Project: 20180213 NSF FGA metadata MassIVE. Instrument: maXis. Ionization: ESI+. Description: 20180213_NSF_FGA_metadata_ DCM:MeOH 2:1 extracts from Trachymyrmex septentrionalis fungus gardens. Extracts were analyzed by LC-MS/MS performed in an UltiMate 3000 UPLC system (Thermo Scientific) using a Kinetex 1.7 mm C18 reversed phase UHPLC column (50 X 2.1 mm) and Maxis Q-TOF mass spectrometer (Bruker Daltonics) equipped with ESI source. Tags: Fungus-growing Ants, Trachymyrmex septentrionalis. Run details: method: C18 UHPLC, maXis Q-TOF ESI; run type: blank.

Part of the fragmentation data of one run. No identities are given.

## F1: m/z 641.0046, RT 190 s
strong (>30%): 602.0220
medium (5-30%): 300.9801 387.1050 438.9300 460.9496 481.0552 488.7643 534.2504 538.0302 540.0001 559.9354 582.0146 601.9437 617.9862 619.9512 630.9709 631.0101 641.0031
weak (<5%): 448.7330 517.9671 520.1201 522.0040 540.9448 552.8000 561.9230 563.4319 564.8098 572.9071

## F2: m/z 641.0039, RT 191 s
strong (>30%): 602.0240
medium (5-30%): 328.9991 517.9945 540.0003 603.0357
weak (<5%): 266.8625 289.9529 334.8335 338.0063 400.7596 456.0052 456.9250 480.6938 488.6930 492.7977 499.9859 516.7228 542.0500 562.0141 566.7809 591.5056 601.7607 602.1094 602.1384 604.0164 605.5309 631.0104 637.9812

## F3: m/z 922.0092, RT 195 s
strong (>30%): 922.0096
medium (5-30%): 238.8627 239.9306 288.9174 454.7799 494.8071 495.9730 502.7764 566.3140 579.6036 594.7071 596.6705 622.0115 638.2256 644.0135 644.0668 654.1119 666.2590 683.1916 695.9703 698.6663 734.6877 747.0279 752.9933 766.8137 781.9440 783.5676
weak (<5%): 633.8062

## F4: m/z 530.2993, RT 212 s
strong (>30%): 155.0825 229.1600
medium (5-30%): 97.0635 120.0801 156.0878 186.1216 230.1568 258.8761 284.1391 368.8242 371.2087 376.2194 390.7668 429.0179
weak (<5%): 219.0322 421.2131

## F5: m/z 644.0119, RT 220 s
strong (>30%): 602.0228 644.0079
medium (5-30%): 227.9259 237.9931 249.9713 251.0714 268.9091 268.9523 301.0002 309.9595 332.9937 373.9713 407.8547 416.0044 436.9285 440.9180 455.9748 477.9818 497.9852 501.0427 559.9365 582.0176 597.9584 602.1205 603.0236 619.9561 639.9620 639.9892

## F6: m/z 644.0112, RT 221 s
strong (>30%): 602.0269 644.0176
medium (5-30%): 107.9986 240.8809 243.9780 250.9803 251.0775 290.9257 302.7921 312.9467 329.9667 374.0350 391.9688 396.9568 414.9552 436.9896 451.7984 474.0991 538.0204 538.8965 582.0197 601.9572 603.0292 604.0215 617.9824 622.0294 639.9826 640.9849

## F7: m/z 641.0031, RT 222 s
strong (>30%): 602.0248 603.0226
medium (5-30%): 168.0044 330.1289 402.7681 429.8790 465.1263 498.7802 540.0177 540.9409 569.0060 578.6784 599.9476 622.0581
weak (<5%): 269.0503 370.7550 397.0181 471.1670 478.1383 517.9923 546.9558 547.0358 555.0112 560.0102 582.0140 597.3111 601.9547 638.9661

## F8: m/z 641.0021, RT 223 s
strong (>30%): 602.0227 641.0069
medium (5-30%): 128.0724 372.9768 450.7910 515.7531 517.9958 540.0036 582.0085 600.4912 603.0275 637.9719
weak (<5%): 231.0745 284.8684 300.8677 310.8501 332.8549 371.9539 456.0102 490.8174 519.7991 524.1460 536.8618 553.0543 562.0248 602.0861 604.0555 605.0255

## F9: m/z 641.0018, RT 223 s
strong (>30%): 602.0269
medium (5-30%): 207.0121 239.0271 300.9961 400.8162 435.9876 444.9684 455.9868 485.7743 489.7954 540.0167 541.1508 582.0167 599.9542 601.9566 602.9997 603.0304 604.0275 640.9983
weak (<5%): 282.9114 290.9331 468.8624 474.1042 496.9762 542.0031 562.0129 563.0344 630.7902

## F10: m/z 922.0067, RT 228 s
strong (>30%): 922.0044
medium (5-30%): 252.8844 278.8851 305.1755 359.9699 401.1708 410.9049 426.4885 522.2780 526.9537 538.8112 603.1993 622.0262 644.0188 678.6310 693.8492 698.0048 706.0277 712.9656 713.9468 739.2999 754.6175 755.0005 775.8739 807.9888 815.3414 844.8466 887.1463

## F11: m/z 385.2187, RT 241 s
strong (>30%): 385.2220
medium (5-30%): 150.0321 170.0320 184.9452 189.0349 197.0783 207.1420 220.8699 269.1360 284.1331 297.1306 298.8718 308.9209 316.0928 323.2202 338.3482

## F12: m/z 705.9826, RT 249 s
strong (>30%): 644.0082
medium (5-30%): 240.9153 272.9480 289.9522 318.8829 333.0938 337.0074 351.8603 352.2373 357.0492 365.9681 394.0388 448.7807 452.7332 465.0643 501.9148 541.9918 582.0344 583.8638 589.9867 601.9867 602.0377 603.0339 622.0297 643.9482 645.0193 659.9551 672.0048

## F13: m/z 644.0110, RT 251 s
strong (>30%): 602.0205 644.0102
medium (5-30%): 203.8417 229.8434 239.1028 248.9781 299.9932 314.8198 325.2302 339.0016 389.1163 413.2728 415.8116 418.9824 442.9003 476.0186 478.0019 510.9315 539.9125 540.0039 543.0043 560.5683 561.9999 582.0125 593.2062 603.0168 639.9767 641.0130

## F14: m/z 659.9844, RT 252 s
strong (>30%): 602.0240
medium (5-30%): 185.9519 191.0841 243.0752 277.1393 291.9030 310.9877 322.8197 331.9517 350.9403 434.9777 444.1123 452.7696 455.9926 478.9748 485.0075 489.0770 525.0034 532.0387 540.0545 568.0814 602.1252 603.0255 603.0853 622.0263 639.9816 640.9993 657.9624

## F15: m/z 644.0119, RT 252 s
strong (>30%): 602.0242 644.0114
medium (5-30%): 142.9936 190.0587 204.0365 225.9324 263.9858 309.9576 321.0025 333.9478 345.2018 354.9610 373.9626 403.2669 456.0515 473.9853 477.9951 480.9527 539.9958 542.0125 558.0115 603.0466 604.0214 622.9449 623.0419 637.9800 639.9720 640.0400

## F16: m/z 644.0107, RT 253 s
strong (>30%): 602.0260 644.0150
medium (5-30%): 99.9780 277.1163 291.0691 291.9411 299.9926 319.9925 321.9984 365.1954 384.0796 391.9783 454.9535 511.0161 513.2709 519.0112 538.0281 562.0166 576.9283 582.0147 595.9570 601.9463 603.0343 617.9629 619.9769 622.0303 625.8607 641.0099

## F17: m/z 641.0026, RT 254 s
strong (>30%): 602.0186
medium (5-30%): 186.9266 230.1559 295.9726 299.9867 322.3330 394.8282 418.9157 518.0274 538.0078 539.1141 582.0066 588.9811 602.1326 602.9635 603.0208
weak (<5%): 333.0117 370.7875 516.9372 531.8228 538.9977 539.9996 542.0057 543.8730 549.1436 562.0179 595.9595 619.9872

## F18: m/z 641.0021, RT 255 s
strong (>30%): 602.0253
medium (5-30%): 269.9097 274.1370 304.1809 310.9277 320.9893 332.8467 350.0317 400.9700 483.8032 489.0018 497.1090 499.7215 538.0121 539.9893 540.0120 582.0176 599.9752 603.0214 630.9932 641.0013
weak (<5%): 182.1279 239.0767 319.0082 352.9474 454.9449 601.9658 603.9645

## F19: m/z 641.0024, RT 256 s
strong (>30%): 602.0233 640.9948
medium (5-30%): 155.0171 168.0017 199.1428 337.0931 386.9710 431.9146 456.9964 478.7881 490.8993 518.0060 520.0316 525.0590 538.0112 541.0401 562.0126 581.1019 582.0322 583.0195 600.7632 603.0318
weak (<5%): 352.9038 461.8782 524.7595 557.9759 571.0099 602.0942

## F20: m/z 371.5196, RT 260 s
strong (>30%): 103.0066 195.0650 204.9816 224.0107 239.0927 247.9385 248.9185 258.9736 277.9762 279.9828 288.9853 289.9497 291.0048 301.0035 301.0989 313.9338 320.9836 327.0477 355.9541

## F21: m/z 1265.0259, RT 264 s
strong (>30%): 644.0129
medium (5-30%): 281.1660 288.9234 310.1404 362.6982 400.1070 548.5223 640.8141 643.9434 644.9438 645.9769 646.0424 663.1777 717.9825 748.8378 969.5995 990.8419 1101.7504 1128.9028 1160.7313 1167.6246 1209.1516
weak (<5%): 362.8809 363.2116 527.6629 642.7923 648.6833 1081.5367

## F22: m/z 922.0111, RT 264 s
strong (>30%): 644.0119 922.0185
medium (5-30%): 230.8590 249.0535 298.2241 299.0148 301.1010 318.8174 348.0063 356.8871 386.2432 435.9390 507.4719 560.0064 565.9515 583.8461 623.0878 669.9288 678.9156 682.7214 715.9875 726.0331 737.8176 766.3636 802.8254 818.9772 849.0536 869.5283

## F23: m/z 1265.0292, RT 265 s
strong (>30%): 644.0198
medium (5-30%): 337.1144 486.3627 601.7679 645.0209 646.0165 649.8894 749.9333 753.7006 767.0165 826.9528 843.5861 872.0045 872.7904 901.6000 913.7847 940.9434 984.5826 1200.7872 1221.9429
weak (<5%): 860.8716 951.8375

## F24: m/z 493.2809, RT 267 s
strong (>30%): 135.0817 209.1163
medium (5-30%): 99.0755 136.0841 161.0963 173.0996 210.1202 211.0158 212.8859 237.1120 262.9104 288.9290 309.8063 365.8064 418.1447 453.1785

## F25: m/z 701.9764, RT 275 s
strong (>30%): 644.0193
medium (5-30%): 111.0786 168.8655 287.0876 295.0923 321.1410 356.1528 411.9149 438.9132 449.2351 459.0437 470.8248 487.9640 506.8751 526.8794 571.0325 577.1027 578.6905 579.3621 582.7026 594.9869 601.9999 605.2653 622.0294 677.9926 678.0626 685.9692

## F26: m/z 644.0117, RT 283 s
strong (>30%): 602.0202 644.0038
medium (5-30%): 125.9956 167.1792 274.9285 305.8834 309.9523 310.0230 310.9916 311.0522 312.9388 355.9489 429.0071 453.1319 459.9780 470.7382 504.9796 508.8014 518.0013 561.9789 582.0282 583.0308 603.0233 604.0328 622.0643 630.9913 639.9689 641.3505

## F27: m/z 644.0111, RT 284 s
strong (>30%): 602.0206 644.0129
medium (5-30%): 184.9812 227.9272 228.9086 290.9191 290.9839 299.1127 307.9959 329.9492 485.1411 497.9978 518.0164 529.9227 540.0039 562.9443 603.0197 639.9579 641.0109
weak (<5%): 307.9579 313.2007 505.5952 538.0137 542.0084 557.1270 586.0206 597.9565 599.9712

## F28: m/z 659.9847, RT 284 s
strong (>30%): 602.0190
medium (5-30%): 196.9001 211.0559 218.9561 300.0413 301.2706 340.9047 345.9756 358.2135 370.7537 417.9267 456.7321 458.0811 459.9771 484.8427 494.9778 517.9824 529.3185 539.9832 542.8098 590.5181 598.9772 601.8561 603.0108 622.0318 622.2794 625.1498 640.9929

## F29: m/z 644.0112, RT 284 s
strong (>30%): 602.0258 644.0139
medium (5-30%): 185.9531 229.9601 248.9769 255.1356 313.9929 370.8157 371.9898 404.7814 415.9762 418.9908 431.9039 455.0238 470.9735 481.9957 496.0236 501.9598 513.0282 518.0153 540.0011 582.0135 584.0049 603.0281 608.5892 620.9643 621.9641 640.9877

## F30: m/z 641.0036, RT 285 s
strong (>30%): 602.0210
medium (5-30%): 98.9856 156.0773 224.0587 312.8219 325.1647 328.3420 335.0292 365.1312 503.9199 505.9786 517.6870 522.0046 532.9924 540.0132 541.9911 542.9688 553.9543 562.0219 566.9883 574.9318 582.0134 603.0256 607.0404 617.9600 634.0969 637.9550 641.0092

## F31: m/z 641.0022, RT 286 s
strong (>30%): 602.0265 641.0062
medium (5-30%): 140.0643 161.0011 190.0480 224.9984 269.0960 311.8899 332.7578 359.0973 362.0397 408.9265 415.9841 455.9745 463.8967 478.9940 497.0461 519.9864 540.0204 559.9871 565.3453 601.9568 603.0284 604.0058 619.9611 622.0534 631.0020 633.9894

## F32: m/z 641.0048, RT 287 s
strong (>30%): 602.0255
medium (5-30%): 111.0781 120.9770 127.9922 158.9661 311.0936 320.9913 329.9836 371.0536 464.8389 498.9768 538.0092 539.9987 542.0178 582.0179 595.2370 602.1334 603.0408
weak (<5%): 343.0912 373.9533 506.9373 509.9258 539.9515 540.8558 541.9490 556.9849 617.0497 622.0334

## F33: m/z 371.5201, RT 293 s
strong (>30%): 101.0590 114.0926 120.9839 127.0068 224.9823 230.0028 247.9348 265.9360 268.9256 279.9716 279.9897 280.9730 289.9867 305.9254 316.9617 332.9471 351.9594

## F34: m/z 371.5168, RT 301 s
strong (>30%): 209.9518 227.0319 245.9315 263.9449 270.0049 279.9838 282.9529 295.1924 313.9506 329.9576 330.0011 332.8032 355.9750

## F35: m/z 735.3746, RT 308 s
strong (>30%): 135.0814 209.1151
medium (5-30%): 173.0909 197.0407 209.0852 210.1228 265.0634 282.2622 389.9393 413.2916 470.9202 483.0891 506.8031 539.1509 561.8638 564.9744 567.2952 568.2626 590.9973 603.0190 622.0247 622.0658 646.9746 651.4969 652.9590 655.8730 695.9505 706.9721

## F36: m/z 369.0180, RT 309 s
strong (>30%): 206.0267 209.2623 227.0709 236.9266 247.9316 249.9491 254.9198 261.0894 280.8869 313.9358 315.8314 331.0070
medium (5-30%): 250.9726 266.9952 318.6686 330.0010

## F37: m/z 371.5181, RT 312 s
strong (>30%): 100.9699 178.8956 230.9648 237.9603 249.9734 276.9760 287.9913 289.9811 290.9817 296.6887 297.0304 300.9912 309.9953 319.7799

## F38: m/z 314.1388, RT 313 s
strong (>30%): 268.0977
medium (5-30%): 206.8730 212.1086 225.1816 226.0229 231.0939 240.0563 259.1045 268.0537 269.1034 270.1014 312.3225
weak (<5%): 105.0318 243.8504 259.0380 270.1384

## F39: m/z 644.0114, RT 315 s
strong (>30%): 582.0297 602.0269 644.0131
medium (5-30%): 115.0742 244.0051 260.9685 268.9940 290.0009 359.2088 414.9802 435.9694 454.9951 474.9676 485.0945 500.9820 519.9873 520.9733 522.9504 536.9077 540.9949 563.0164 568.5051 581.9598 596.7194 603.0190 619.9666 623.0331 637.9817

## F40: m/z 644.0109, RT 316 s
strong (>30%): 602.0154 603.0412 644.0137
medium (5-30%): 181.0023 212.8886 220.9041 241.1089 274.9291 298.9212 316.9038 376.0087 393.9746 475.0105 479.9969 500.9515 518.0087 535.0565 537.9544 538.0063 542.0183 544.0059 561.9965 583.0211 600.9933 601.9673 602.0660 604.0345 639.9495

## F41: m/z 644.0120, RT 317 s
strong (>30%): 602.0306 644.0034
medium (5-30%): 131.9618 162.9172 238.8974 250.9421 294.9451 331.2144 333.9482 393.9680 411.9122 450.9416 455.0214 455.9699 477.9879 529.9353 542.0225 553.9880 558.9908 561.9526 598.6253 599.9511 602.8124 603.0295 619.9703 637.9965 639.9655 640.0146

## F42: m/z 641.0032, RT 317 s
strong (>30%): 602.0192
medium (5-30%): 247.8971 249.0471 274.8270 322.9028 330.9887 340.0140 345.2353 427.0331 506.9380 518.0093 529.0371 540.0464 547.0013 581.9735 582.0139 583.0355 603.0370 619.9435 623.0659 641.0022
weak (<5%): 448.7939 457.9929 513.9946 523.7466 540.1185 552.9200 602.9958

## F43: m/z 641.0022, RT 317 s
strong (>30%): 602.0283
medium (5-30%): 136.9227 207.0867 239.0258 242.9902 288.8944 290.9292 332.9372 349.2596 427.1222 479.9177 494.9948 517.9705 519.9146 519.9852 521.9938 522.8939 531.9928 538.0162 540.0087 582.0107 582.0445 599.0976 603.0225 604.0239 618.0394 638.0076 641.0065

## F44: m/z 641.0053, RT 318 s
strong (>30%): 602.0168 641.0046
medium (5-30%): 208.8908 312.8583 313.1684 336.9537 341.1611 393.9644 427.9290 455.9834 463.3221 518.0035 519.7702 534.0477 540.0049 549.0245 567.0005 570.9153 581.9952 582.0247 602.2675 603.0005 622.0336 631.5068
weak (<5%): 521.0228 528.9656 543.3894 638.7634

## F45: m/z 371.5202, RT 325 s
strong (>30%): 100.9781 157.0013 159.0459 168.9813 196.9518 211.1951 245.9310 268.2706 269.2657 270.9743 279.9789 285.0084 290.1147 290.9887 291.9436 311.9531 314.9452 331.9508
medium (5-30%): 247.9215 353.9590

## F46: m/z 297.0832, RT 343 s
strong (>30%): 168.0813 225.0464 248.9919 264.9856 266.9605 266.9952 281.0512
medium (5-30%): 132.9991 149.0424 207.0249 209.0755 217.0363 249.9822 250.0074 256.1324 265.0255 268.9731 275.2672 283.0260 284.0284 284.0535 285.0130

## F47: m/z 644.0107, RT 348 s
strong (>30%): 602.0262 644.0036
medium (5-30%): 206.9213 264.0401 269.9991 290.8043 345.8238 352.9443 355.0801 393.9602 435.9868 456.0069 471.0641 476.9868 477.9214 477.9572 501.0627 529.9193 540.0182 583.0253 601.9769 603.0336 604.0353 619.9738 622.0288 637.9756 640.0607 640.9791

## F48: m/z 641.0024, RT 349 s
strong (>30%): 602.0446 640.9932
medium (5-30%): 166.9523 208.0574 219.0305 315.9874 326.9512 331.0509 352.0162 355.0583 433.1507 453.9821 460.0344 479.0240 511.0340 523.1147 540.0169 549.2964 557.1984 561.9951 581.9602 582.0562 594.1336 605.2521 611.4089 637.3806 638.9913 639.0328

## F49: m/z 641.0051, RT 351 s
strong (>30%): 602.0240 640.9958
medium (5-30%): 212.9906 247.9310 250.8342 251.1518 309.9949 371.9811 421.0111 425.0933 430.8319 438.1552 479.8422 511.3839 519.9941 525.1840 539.9921 542.0082 556.9220 583.0479 603.0140 605.2820 621.0468 622.0189
weak (<5%): 624.1295

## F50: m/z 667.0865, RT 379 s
strong (>30%): 622.0279
medium (5-30%): 540.0050 623.0343
weak (<5%): 621.9547 624.0331

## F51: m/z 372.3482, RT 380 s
strong (>30%): 123.1243 149.1252 152.8929 177.0247 190.9725 229.9287 247.9380 251.1160 265.9442 266.8876 270.9797 273.1606 279.9825 287.9984 288.9846 297.9902 311.9473 313.9278 330.9879 332.0219 351.9548 353.9653 355.9488
